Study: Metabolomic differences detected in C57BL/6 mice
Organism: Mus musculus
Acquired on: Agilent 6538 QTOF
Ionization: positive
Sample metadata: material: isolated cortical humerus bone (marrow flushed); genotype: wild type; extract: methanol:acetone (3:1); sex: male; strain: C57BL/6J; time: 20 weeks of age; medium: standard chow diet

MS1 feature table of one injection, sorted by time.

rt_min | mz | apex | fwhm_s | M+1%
15.42 | 148.906 | 1.5e3 | 54 | -
15.42 | 276.886 | 1.2e3 | 37 | -
15.47 | 102.937 | 1.9e3 | 12 | -
15.47 | 381.291 | 1.4e3 | 26 | -
15.49 | 141.953 | 2.3e3 | 41 | -
15.49 | 164.925 | 1.7e3 | 57 | -
15.49 | 193.991 | 1.2e3 | 15 | -
15.51 | 231.905 | 1.8e3 | 34 | -
15.53 | 305.148 | 1.3e3 | 20 | -
15.53 | 369.345 | 1.1e3 | 22 | -
15.58 | 110.941 | 2.1e3 | 101 | -
15.60 | 143.995 | 1.9e3 | 10 | -
15.63 | 220.932 | 2.1e3 | 42 | -
15.63 | 193.972 | 1.3e3 | 11 | -
15.63 | 321.236 | 1.1e3 | 10 | -
15.67 | 146.077 | 1.4e3 | 18 | -
15.67 | 102.053 | 1.4e3 | 18 | -
15.69 | 143.991 | 1.5e3 | 15 | -
15.69 | 116.928 | 1.5e3 | 8 | -
15.69 | 441.287 | 1.2e3 | 15 | -
15.69 | 267.113 | 1.2e3 | 26 | -
15.76 | 293.202 | 1.2e3 | 11 | -
15.78 | 231.900 | 1.3e3 | 7 | -
15.78 | 161.977 | 1.3e3 | 31 | -
15.85 | 120.968 | 3.2e3 | 46 | -
15.85 | 158.972 | 1.5e3 | 12 | -
15.85 | 134.940 | 1.4e3 | 16 | -
15.85 | 126.957 | 1.3e3 | 8 | -
15.88 | 193.159 | 1.3e3 | 37 | -
15.92 | 215.119 | 1.2e3 | 8 | -
15.97 | 138.097 | 6.5e3 | 75 | -
15.97 | 141.957 | 2.5e3 | 22 | -
15.97 | 147.028 | 2.2e3 | 10 | -
15.97 | 193.991 | 1.3e3 | 15 | -
15.99 | 111.940 | 1.5e3 | 26 | -
15.99 | 218.915 | 1.3e3 | 27 | -
16.01 | 195.909 | 1.4e3 | 14 | -
16.03 | 267.113 | 1.2e3 | 22 | -
16.06 | 102.937 | 1.2e3 | 19 | -
16.08 | 114.951 | 1.7e3 | 11 | -
16.13 | 214.915 | 3.2e3 | 31 | -
16.13 | 147.087 | 3.1e3 | 29 | -
16.13 | 164.925 | 1.5e3 | 45 | -
16.15 | 231.900 | 1.8e3 | 15 | -
16.15 | 161.981 | 1.5e3 | 12 | -
16.17 | 120.964 | 3.3e3 | 45 | -
16.17 | 117.931 | 1.2e3 | 37 | -
16.19 | 319.219 | 1.3e3 | 22 | -
16.22 | 285.271 | 2.0e3 | 16 | -
16.22 | 381.291 | 1.5e3 | 34 | -
16.28 | 123.962 | 2.5e3 | 14 | -
16.28 | 245.095 | 1.7e3 | 94 | -
16.28 | 195.909 | 1.4e3 | 50 | -
16.28 | 297.164 | 1.2e3 | 45 | -
16.33 | 204.884 | 1.6e3 | 50 | -
16.33 | 288.918 | 1.5e3 | 15 | -
16.35 | 111.940 | 1.6e3 | 7 | -
16.37 | 116.973 | 1.9e3 | 16 | -
16.44 | 126.961 | 1.6e3 | 14 | -
16.51 | 295.147 | 2.4e3 | 50 | -
16.51 | 102.937 | 1.8e3 | 29 | -
16.51 | 138.994 | 1.6e3 | 108 | -
16.51 | 305.148 | 1.6e3 | 20 | -
16.56 | 120.968 | 3.4e3 | 15 | -
16.56 | 110.067 | 1.7e3 | 68 | -
16.58 | 114.955 | 2.4e3 | 15 | -
16.60 | 158.972 | 2.0e3 | 40 | -
16.62 | 353.263 | 2.7e3 | 113 | -
16.62 | 297.158 | 1.4e3 | 10 | -
16.62 | 267.119 | 1.2e3 | 14 | -
16.65 | 99.998 | 2.3e3 | 34 | -
16.65 | 231.905 | 1.7e3 | 69 | -
16.65 | 161.977 | 1.4e3 | 35 | -
16.67 | 297.164 | 1.1e3 | 10 | -
16.69 | 217.103 | 3.4e3 | 10 | -
16.69 | 285.276 | 2.5e3 | 50 | -
16.74 | 111.940 | 1.8e3 | 22 | -
16.74 | 305.154 | 1.5e3 | 49 | -
16.78 | 120.968 | 4.1e3 | 10 | -
16.78 | 160.176 | 1.8e3 | 14 | -
16.78 | 193.991 | 1.3e3 | 14 | -
16.78 | 266.954 | 1.2e3 | 26 | -
16.81 | 226.948 | 2.2e3 | 27 | -
16.81 | 250.174 | 1.2e3 | 34 | -
16.83 | 285.271 | 2.3e3 | 20 | -
16.83 | 143.995 | 1.9e3 | 69 | -
16.85 | 138.101 | 4.1e3 | 29 | -
16.85 | 123.962 | 4.0e3 | 12 | -
16.87 | 137.106 | 2.0e3 | 41 | -
16.87 | 156.135 | 1.2e3 | 68 | -
16.92 | 114.955 | 2.8e3 | 8 | -
16.92 | 305.148 | 1.5e3 | 14 | -
16.92 | 161.981 | 1.4e3 | 35 | -
16.97 | 116.973 | 2.7e3 | 33 | -
16.99 | 166.128 | 1.4e3 | 20 | -
17.01 | 420.832 | 1.3e3 | 26 | -
17.01 | 137.102 | 1.2e3 | 8 | -
17.03 | 107.947 | 4.6e3 | 7 | -
17.03 | 99.998 | 2.1e3 | 19 | -
17.03 | 1222.976 | 1.3e3 | 8 | -
17.06 | 126.124 | 2.2e3 | 94 | -
17.06 | 240.958 | 1.2e3 | 12 | -
17.08 | 141.953 | 4.1e3 | 61 | -
17.08 | 294.896 | 2.1e3 | 53 | -
17.08 | 126.965 | 1.6e3 | 11 | -
17.08 | 204.889 | 1.4e3 | 16 | -
17.10 | 148.906 | 1.4e3 | 14 | -
17.10 | 218.915 | 1.3e3 | 8 | -
17.12 | 102.937 | 2.2e3 | 14 | -
17.12 | 198.909 | 1.9e3 | 105 | -
17.17 | 107.965 | 3.9e3 | 8 | -
17.17 | 147.028 | 3.4e3 | 184 | -
17.17 | 148.110 | 1.3e3 | 64 | -
17.19 | 136.057 | 2.9e3 | 29 | -
17.19 | 111.943 | 2.0e3 | 12 | -
17.24 | 114.088 | 1.2e3 | 34 | -
17.28 | 141.957 | 4.7e3 | 11 | -
17.28 | 111.940 | 2.0e3 | 25 | -
17.31 | 109.099 | 1.3e3 | 33 | -
17.33 | 217.103 | 4.8e3 | 52 | -
17.33 | 130.998 | 2.6e3 | 84 | -
17.33 | 239.234 | 1.4e3 | 60 | -
17.33 | 269.135 | 1.1e3 | 8 | -
17.35 | 217.097 | 4.0e3 | 38 | -
17.35 | 137.106 | 2.0e3 | 33 | -
17.35 | 161.977 | 1.6e3 | 94 | -
17.35 | 105.008 | 1.4e3 | 16 | -
17.37 | 142.974 | 3.6e3 | 38 | -
17.42 | 142.970 | 2.4e3 | 8 | -
17.42 | 305.148 | 1.7e3 | 16 | -
17.42 | 148.906 | 1.4e3 | 34 | -
17.42 | 267.113 | 1.2e3 | 42 | -
17.44 | 248.893 | 1.6e3 | 132 | -
17.44 | 102.127 | 1.4e3 | 12 | -
17.44 | 420.839 | 1.2e3 | 12 | -
17.46 | 99.998 | 2.2e3 | 84 | -
17.51 | 168.933 | 3.3e3 | 121 | -
17.53 | 136.057 | 3.8e3 | 34 | -
17.56 | 231.249 | 1.4e3 | 16 | -
17.56 | 224.904 | 1.2e3 | 12 | -
17.56 | 267.261 | 1.1e3 | 25 | -
17.58 | 270.912 | 1.7e3 | 59 | -
17.60 | 137.962 | 3.0e3 | 113 | -
17.60 | 208.906 | 1.2e3 | 25 | -
17.62 | 244.910 | 3.0e3 | 15 | -
17.62 | 112.046 | 1.2e3 | 34 | -
17.65 | 285.276 | 1.9e3 | 19 | -
17.65 | 319.219 | 1.4e3 | 14 | -
17.65 | 297.158 | 1.1e3 | 14 | -
17.67 | 142.974 | 3.4e3 | 169 | -
17.69 | 150.933 | 1.4e3 | 12 | -
17.69 | 215.083 | 1.2e3 | 8 | -
17.69 | 162.916 | 1.2e3 | 11 | -
17.71 | 111.943 | 2.4e3 | 29 | -
17.74 | 107.006 | 2.7e3 | 170 | -
17.74 | 267.113 | 1.3e3 | 25 | -
17.74 | 272.873 | 1.2e3 | 16 | -
17.78 | 224.909 | 1.2e3 | 65 | -
17.81 | 226.948 | 1.8e3 | 29 | -
17.81 | 291.187 | 1.2e3 | 12 | -
17.83 | 231.905 | 1.9e3 | 15 | -
17.83 | 218.915 | 1.3e3 | 19 | -
17.85 | 217.103 | 3.6e3 | 10 | -
17.85 | 137.958 | 2.6e3 | 11 | -
17.85 | 130.155 | 1.6e3 | 8 | -
17.87 | 120.968 | 7.4e3 | 53 | -
17.87 | 214.915 | 4.0e3 | 193 | -
17.87 | 121.968 | 1.5e3 | 19 | -
17.90 | 290.938 | 1.3e3 | 12 | -
17.92 | 158.972 | 2.5e3 | 67 | -
17.92 | 109.099 | 1.2e3 | 12 | -
17.99 | 111.940 | 1.9e3 | 31 | -
17.99 | 162.916 | 1.4e3 | 11 | -
18.01 | 205.905 | 1.2e3 | 19 | -
18.05 | 134.891 | 2.5e3 | 52 | -
18.05 | 168.951 | 2.1e3 | 10 | -
18.05 | 220.932 | 2.0e3 | 19 | -
18.05 | 420.832 | 1.3e3 | 23 | -
18.08 | 285.271 | 2.7e3 | 35 | -
18.08 | 240.953 | 2.6e3 | 76 | -
18.08 | 120.078 | 1.6e3 | 35 | -
18.10 | 217.097 | 4.0e3 | 15 | -
18.10 | 191.938 | 2.2e3 | 72 | -
18.12 | 133.924 | 3.5e3 | 132 | -
18.12 | 138.101 | 2.7e3 | 8 | -
18.12 | 201.883 | 2.1e3 | 119 | -
18.12 | 198.909 | 1.6e3 | 110 | -
18.15 | 121.964 | 1.3e3 | 15 | -
18.17 | 110.056 | 1.7e3 | 18 | -
18.19 | 175.915 | 2.8e3 | 95 | -
18.19 | 142.970 | 2.2e3 | 15 | -
18.19 | 150.123 | 1.7e3 | 44 | -
18.19 | 150.933 | 1.6e3 | 10 | -
18.19 | 215.119 | 1.2e3 | 18 | -
18.21 | 369.345 | 1.2e3 | 74 | -
18.24 | 145.925 | 1.4e3 | 22 | -
18.26 | 120.964 | 7.0e3 | 15 | -
18.26 | 158.972 | 2.6e3 | 23 | -
18.28 | 168.933 | 3.3e3 | 74 | -
18.33 | 193.991 | 1.8e3 | 12 | -
